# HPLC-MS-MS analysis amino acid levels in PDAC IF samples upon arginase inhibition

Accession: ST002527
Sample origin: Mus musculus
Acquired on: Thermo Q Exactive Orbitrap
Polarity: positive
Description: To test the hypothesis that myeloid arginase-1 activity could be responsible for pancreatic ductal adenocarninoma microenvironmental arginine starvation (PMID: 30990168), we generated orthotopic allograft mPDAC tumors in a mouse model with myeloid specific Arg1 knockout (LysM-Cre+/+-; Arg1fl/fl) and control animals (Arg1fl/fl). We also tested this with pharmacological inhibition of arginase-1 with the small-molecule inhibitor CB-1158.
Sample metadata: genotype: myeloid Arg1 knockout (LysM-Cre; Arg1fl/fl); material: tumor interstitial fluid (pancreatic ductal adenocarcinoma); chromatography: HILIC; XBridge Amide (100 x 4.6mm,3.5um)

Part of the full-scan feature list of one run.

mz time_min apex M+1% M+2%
60.0558 8.33 5.4e5 - -
176.1278 8.33 1.6e5 - -
104.6038 8.33 1.0e5 - -
241.0082 8.33 6.7e4 - -
160.1160 8.33 5.7e4 - -
150.0770 8.33 3.7e4 - -
160.0967 8.35 4.5e5 7 -
204.2261 8.35 9.9e4 - -
261.1303 8.35 5.6e4 - -
158.1649 8.38 3.0e5 - -
96.9217 8.38 2.9e5 - -
194.1174 8.38 2.8e5 - -
161.0918 8.38 2.7e5 - -
222.0046 8.38 2.2e5 - -
247.1285 8.38 2.2e5 - -
143.0813 8.38 1.8e5 - -
106.0861 8.38 1.7e5 - -
135.0026 8.38 1.1e5 - -
122.9642 8.38 6.2e4 - -
150.1125 8.38 5.0e4 - -
207.0908 8.38 4.2e4 - -
174.1122 8.38 3.6e4 - -
111.0551 8.38 3.1e4 - -
310.1126 8.40 7.5e5 12 -
148.0425 8.40 4.2e5 - -
131.1177 8.40 4.2e5 12 -
120.1016 8.40 3.6e5 - -
213.0632 8.40 2.7e5 - -
164.1278 8.40 2.4e5 - -
348.0682 8.40 1.9e5 - -
332.0944 8.40 1.5e5 - -
259.0574 8.40 1.1e5 - -
292.1018 8.40 1.1e5 - -
217.1180 8.40 1.0e5 - -
246.2059 8.40 1.0e5 - -
158.1536 8.40 9.8e4 - -
274.0919 8.40 9.2e4 - -
114.8927 8.40 8.8e4 - -
262.2010 8.40 8.6e4 - -
227.1385 8.40 8.5e4 - -
174.0333 8.40 7.1e4 - -
213.0152 8.40 6.7e4 - -
270.9822 8.40 6.5e4 - -
252.9717 8.40 6.4e4 - -
144.9273 8.40 6.4e4 - -
216.9273 8.40 5.7e4 - -
256.1750 8.40 4.3e4 - -
228.2320 8.40 3.8e4 - -
62.9819 8.40 3.6e4 - -
257.0030 8.42 4.6e5 - -
178.9712 8.42 4.1e5 - -
267.1336 8.42 3.1e5 20 -
124.0868 8.42 3.0e5 - -
241.0292 8.42 2.8e5 - -
194.9452 8.42 2.3e5 - -
162.9971 8.42 2.2e5 - -
202.9690 8.42 2.1e5 - -
272.9769 8.42 2.0e5 - -
245.1856 8.42 1.9e5 - -
146.0187 8.42 1.8e5 - -
197.0893 8.42 1.8e5 - -
102.0913 8.42 1.6e5 - -
78.9556 8.42 1.6e5 - -
244.0939 8.42 1.6e5 - -
218.9428 8.42 1.4e5 - -
233.0766 8.42 1.1e5 - -
243.1829 8.42 9.4e4 - -
147.0759 8.42 8.5e4 - -
290.0863 8.42 8.4e4 - -
219.1336 8.42 7.2e4 - -
208.0633 8.42 7.1e4 - -
431.1395 8.42 6.1e4 - -
346.3308 8.42 6.0e4 - -
122.9452 8.42 5.6e4 - -
214.1798 8.42 4.7e4 - -
314.9613 8.42 3.9e4 - -
127.1228 8.42 3.8e4 - -
297.0130 8.42 3.2e4 - -
112.8955 8.44 2.8e5 - -
317.0553 8.44 2.6e5 - -
94.9295 8.44 1.7e5 - -
150.9766 8.44 1.5e5 - -
138.9381 8.44 1.4e5 - -
235.9928 8.44 1.4e5 - -
98.9188 8.44 1.1e5 - -
211.2730 8.44 1.1e5 - -
180.0861 8.44 9.2e4 - -
153.9909 8.44 7.4e4 - -
158.0811 8.44 7.4e4 - -
96.0442 8.44 7.0e4 - -
240.0650 8.44 6.7e4 - -
277.1039 8.44 5.2e4 - -
169.9645 8.44 5.2e4 - -
120.0687 8.44 4.8e4 - -
142.1225 8.44 4.6e4 - -
286.9561 8.44 3.8e4 - -
123.0551 8.47 7.5e5 - -
162.0991 8.47 3.4e5 - -
92.0163 8.47 1.3e5 - -
69.0448 8.47 9.3e4 - -
80.0493 8.47 9.1e4 - -
118.1225 8.49 5.7e5 - -
149.9926 8.49 5.6e5 - -
165.9659 8.49 2.2e5 - -
112.0227 8.49 2.2e5 - -
187.1073 8.49 1.5e5 - -
153.9999 8.49 1.5e5 - -
221.1604 8.49 1.4e5 - -
138.0257 8.49 1.2e5 - -
60.0804 8.49 9.0e4 - -
82.0262 8.49 6.0e4 - -
192.0142 8.52 6.4e5 - -
134.0184 8.52 5.4e5 - -
367.1489 8.52 5.2e5 22 -
215.2227 8.52 2.6e5 - -
86.0599 8.52 2.3e5 - -
220.1652 8.52 2.2e5 - -
161.1553 8.52 1.9e5 - -
163.0767 8.52 1.9e5 - -
355.0104 8.52 1.6e5 - -
230.0784 8.52 1.4e5 - -
271.0708 8.52 1.3e5 - -
132.7859 8.52 1.2e5 - -
176.0407 8.54 4.3e5 - -
152.0219 8.54 3.8e5 - -
191.1245 8.54 2.9e5 - -
255.0643 8.54 2.5e5 - -
93.0586 8.54 2.2e5 - -
298.1752 8.54 2.0e5 - -
207.9880 8.54 1.9e5 - -
155.0553 8.54 1.1e5 - -
290.1593 8.54 1.1e5 - -
160.1334 8.54 9.6e4 - -
103.0390 8.54 7.1e4 - -
293.1813 8.57 8.2e5 - -
285.1274 8.57 6.7e5 - -
90.0578 8.57 4.5e5 - -
91.0518 8.57 2.7e5 - -
72.0551 8.57 1.6e5 - -
164.0291 8.57 1.5e5 - -
90.0511 8.57 1.3e5 - -
171.0291 8.57 1.2e5 - -
67.0417 8.57 9.3e4 - -
90.0600 8.57 8.8e4 - -
158.0814 8.57 8.5e4 - -
323.0630 8.57 7.5e4 - -
190.1295 8.59 6.3e5 - -
180.0032 8.59 2.1e5 - -
87.0786 8.59 1.5e5 - -
90.0588 8.59 1.3e5 - -
127.0802 8.59 1.2e5 - -
169.0396 8.59 1.1e5 - -
419.3142 8.59 8.9e4 - -
264.1426 8.61 2.9e5 - -
129.1045 8.61 2.4e5 - -
378.0678 8.61 1.4e5 - -
427.1337 8.64 3.4e5 - -
190.1434 8.64 1.8e5 - -
356.0766 8.64 1.6e5 - -
121.0622 8.64 1.0e5 - -
78.0671 8.66 7.0e5 - -
308.0896 8.66 5.8e5 - -
124.0724 8.66 5.1e5 - -
148.0518 8.66 4.6e5 - -
144.1018 8.66 3.1e5 - -
231.0972 8.66 2.0e5 - -
60.0808 8.66 1.9e5 - -
258.2206 8.66 1.8e5 - -
221.0180 8.66 1.8e5 - -
449.1266 8.66 1.6e5 - -
361.2088 8.66 1.6e5 - -
384.1488 8.66 1.4e5 - -
124.0788 8.66 1.4e5 - -
405.6341 8.66 1.3e5 - -
75.0570 8.66 1.0e5 - -
64.5263 8.69 7.3e5 - -
277.0833 8.69 4.3e5 - -
191.1022 8.69 2.7e5 - -
262.1280 8.69 2.0e5 - -
71.0721 8.69 1.7e5 - -
348.0888 8.69 1.7e5 - -
64.7772 8.69 1.0e5 - -
249.1314 8.69 8.6e4 - -
124.9989 8.71 7.4e5 - -
465.0999 8.71 1.4e5 - -
394.1729 8.71 1.3e5 - -
364.0633 8.71 1.2e5 - -
290.0857 8.71 1.1e5 - -
223.9721 8.71 1.0e5 - -
153.0706 8.73 8.4e5 - -
198.1233 8.73 4.2e5 - -
131.0338 8.73 3.6e5 - -
470.2251 8.73 3.2e5 - -
317.1575 8.73 2.9e5 - -
284.1059 8.73 2.7e5 - -
130.0436 8.73 2.1e5 - -
403.1943 8.73 1.9e5 - -
222.0585 8.73 1.9e5 - -
153.0768 8.73 1.7e5 - -
408.6421 8.73 1.5e5 - -
174.0626 8.73 1.3e5 - -
217.1542 8.73 1.1e5 - -
171.0631 8.73 1.0e5 - -
195.1223 8.73 9.3e4 - -
157.0969 8.73 8.7e4 - -
258.1319 8.76 7.1e5 - -
146.0924 8.76 6.1e5 - -
86.0963 8.76 6.0e5 - -
362.0829 8.76 3.5e5 - -
207.9978 8.76 2.2e5 - -
98.9832 8.76 2.1e5 - -
427.1439 8.76 1.7e5 - -
252.1435 8.76 1.6e5 - -
227.0333 8.76 1.3e5 - -
100.0757 8.76 1.3e5 - -
185.1645 8.76 1.2e5 - -
119.0581 8.76 1.0e5 - -
172.0606 8.76 9.7e4 - -
84.0573 8.76 5.5e4 - -
336.0866 8.78 7.6e5 - -
129.0657 8.78 6.6e5 14 -
173.0919 8.78 2.7e5 - -
117.0656 8.78 2.5e5 - -
486.2195 8.78 2.4e5 - -
192.0239 8.78 2.3e5 - -
332.0744 8.78 2.3e5 - -
357.2121 8.78 2.2e5 - -
246.2063 8.78 1.5e5 - -
192.1227 8.78 1.3e5 - -
147.2233 8.78 1.2e5 - -
310.1757 8.78 1.2e5 - -
262.2008 8.78 1.2e5 - -
412.1118 8.78 9.7e4 - -
158.1174 8.78 8.5e4 - -
115.0631 8.78 8.2e4 - -
151.0963 8.78 8.1e4 - -
147.0693 8.81 8.4e5 - -
261.1443 8.81 5.0e5 - -
147.0678 8.81 4.4e5 - -
495.1464 8.81 3.9e5 - -
219.0972 8.81 3.4e5 - -
176.1278 8.81 3.2e5 - -
131.0469 8.81 3.1e5 - -
189.1230 8.81 2.2e5 - -
147.1368 8.81 1.6e5 - -
144.0655 8.83 6.0e5 - -
151.1362 8.83 2.2e5 - -
213.1230 8.85 6.8e5 - -
205.1292 8.85 5.8e5 - -
222.1443 8.85 4.2e5 - -
88.0392 8.85 3.7e5 - -
207.0138 8.85 3.5e5 - -
191.0400 8.85 2.7e5 - -
293.1452 8.85 2.7e5 - -
87.0440 8.85 2.5e5 - -
106.0861 8.85 2.5e5 - -
224.1250 8.85 2.0e5 - -
193.1544 8.85 1.4e5 - -
74.0235 8.85 1.4e5 - -
229.1178 8.88 7.2e5 15 -
117.0839 8.88 3.3e5 - -
453.1001 8.88 2.7e5 - -
190.1183 8.88 2.4e5 - -
98.0575 8.88 2.2e5 - -
469.0735 8.88 1.8e5 - -
60.0809 8.88 1.6e5 - -
77.0726 8.88 1.4e5 - -
157.0605 8.88 1.2e5 - -
245.0440 8.88 1.1e5 - -
370.0512 8.88 9.5e4 - -
138.0517 8.88 8.7e4 - -
384.1132 8.88 6.6e4 - -
260.0527 8.90 4.5e5 - -
152.1410 8.90 3.9e5 - -
116.0341 8.90 3.1e5 - -
327.1878 8.90 2.1e5 - -
92.0462 8.90 1.3e5 - -
276.1911 8.90 1.3e5 - -
181.1097 8.93 6.3e5 - -
156.0833 8.93 3.5e5 - -
165.0807 8.93 3.2e5 - -
181.1072 8.93 2.7e5 - -
418.1566 8.93 2.7e5 - -
151.1489 8.93 2.7e5 - -
174.1486 8.93 2.6e5 - -
156.0820 8.93 2.3e5 - -
147.1143 8.93 2.3e5 - -
195.0027 8.93 1.2e5 - -
272.0169 8.93 1.0e5 - -
217.0602 8.93 1.0e5 - -
182.0314 8.93 9.6e4 - -
82.0520 8.93 9.3e4 - -
127.0865 8.93 8.9e4 - -
317.0551 8.93 8.5e4 - -
156.1003 8.93 8.4e4 - -
206.1173 8.93 8.2e4 - -
145.0969 8.93 7.3e4 - -
151.1235 8.93 6.8e4 - -
176.0922 8.93 6.0e4 - -
165.0948 8.95 4.7e5 - -
157.0738 8.95 4.2e5 - -
256.1876 8.95 3.7e5 - -
187.0694 8.95 3.4e5 - -
345.1994 8.95 3.3e5 - -
383.2132 8.95 3.1e5 - -
336.1883 8.95 2.9e5 - -
167.0922 8.95 2.1e5 - -
276.0001 8.95 1.9e5 - -
391.1580 8.95 1.7e5 - -
113.0708 8.95 1.7e5 - -
193.9822 8.95 1.3e5 - -
434.1303 8.95 1.3e5 - -
98.9841 8.95 1.2e5 - -
177.0998 8.95 1.2e5 - -
156.0850 8.95 1.1e5 - -
371.1314 8.95 1.0e5 - -
281.0284 8.95 1.0e5 - -
380.1425 8.95 9.8e4 - -
139.0865 8.95 8.8e4 - -
161.1303 8.97 7.9e5 - -
205.0815 8.97 6.3e5 - -
198.0844 8.97 5.9e5 - -
298.0518 8.97 5.6e5 - -
257.9325 8.97 5.4e5 - -
356.2146 8.97 4.2e5 - -
399.1873 8.97 3.8e5 - -
178.0583 8.97 3.0e5 - -
163.1087 8.97 2.5e5 - -
205.1194 8.97 2.5e5 - -
202.0979 8.97 1.6e5 - -
360.2276 8.97 1.1e5 - -
268.1034 8.97 1.0e5 - -
231.1446 8.97 8.9e4 - -
472.0858 8.97 8.4e4 - -
165.1126 8.97 7.6e4 - -
111.0552 8.97 7.1e4 - -
165.0639 8.97 7.0e4 - -
279.0863 8.97 5.9e4 - -
60.0446 9.00 7.9e5 - -
276.1184 9.00 5.6e5 - -
121.0872 9.00 5.4e5 - -
239.1725 9.00 4.4e5 - -
87.0552 9.00 3.3e5 - -
111.0915 9.00 2.4e5 - -
134.1107 9.00 1.8e5 - -
421.1689 9.00 1.4e5 - -
63.0483 9.00 1.3e5 - -
134.0576 9.00 1.1e5 - -
376.0760 9.00 8.7e4 - -
190.0471 9.00 7.9e4 - -
189.0866 9.00 5.6e4 - -
220.0721 9.02 5.8e5 - -
177.0878 9.02 5.6e5 - -
134.1286 9.02 4.0e5 - -
437.1430 9.02 3.6e5 - -
138.1136 9.02 3.3e5 - -
160.1543 9.02 2.4e5 - -
386.0253 9.02 2.0e5 - -
215.2228 9.02 1.9e5 - -
188.1754 9.02 1.3e5 - -
211.2728 9.02 1.3e5 - -
89.1072 9.02 1.3e5 - -
336.0076 9.02 1.2e5 - -
159.1915 9.02 1.1e5 - -
324.0582 9.02 1.1e5 - -
99.0552 9.02 1.1e5 - -
109.0759 9.02 1.1e5 - -
109.0535 9.02 9.7e4 - -
243.0372 9.02 9.0e4 - -
278.8614 9.02 8.8e4 - -
202.0403 9.02 8.7e4 - -
97.0759 9.02 8.1e4 - -
163.1326 9.02 7.6e4 - -
260.0926 9.02 6.7e4 - -
222.9877 9.05 5.7e5 - -
115.0865 9.05 3.6e5 - -
191.0658 9.05 2.8e5 - -
291.9742 9.05 2.5e5 - -
475.0986 9.05 2.4e5 - -
192.9983 9.05 2.2e5 - -
129.1384 9.05 2.1e5 - -
314.0740 9.05 2.0e5 - -
165.9874 9.05 1.9e5 - -
169.9945 9.05 1.5e5 - -
160.0633 9.05 1.5e5 - -
181.1352 9.05 1.4e5 - -
429.0439 9.05 1.3e5 - -
250.9303 9.05 1.3e5 - -
205.0417 9.05 1.3e5 - -
181.1451 9.05 1.2e5 - -
236.0403 9.05 1.2e5 - -
365.1044 9.05 1.1e5 - -
243.0550 9.05 9.6e4 - -
142.0861 9.05 6.8e4 - -
360.1491 9.07 7.7e5 14 -
252.0143 9.07 7.3e5 - -
212.0428 9.07 6.0e5 - -
96.9275 9.07 5.2e5 - -
184.0730 9.07 4.8e5 - -
325.0424 9.07 3.7e5 - -
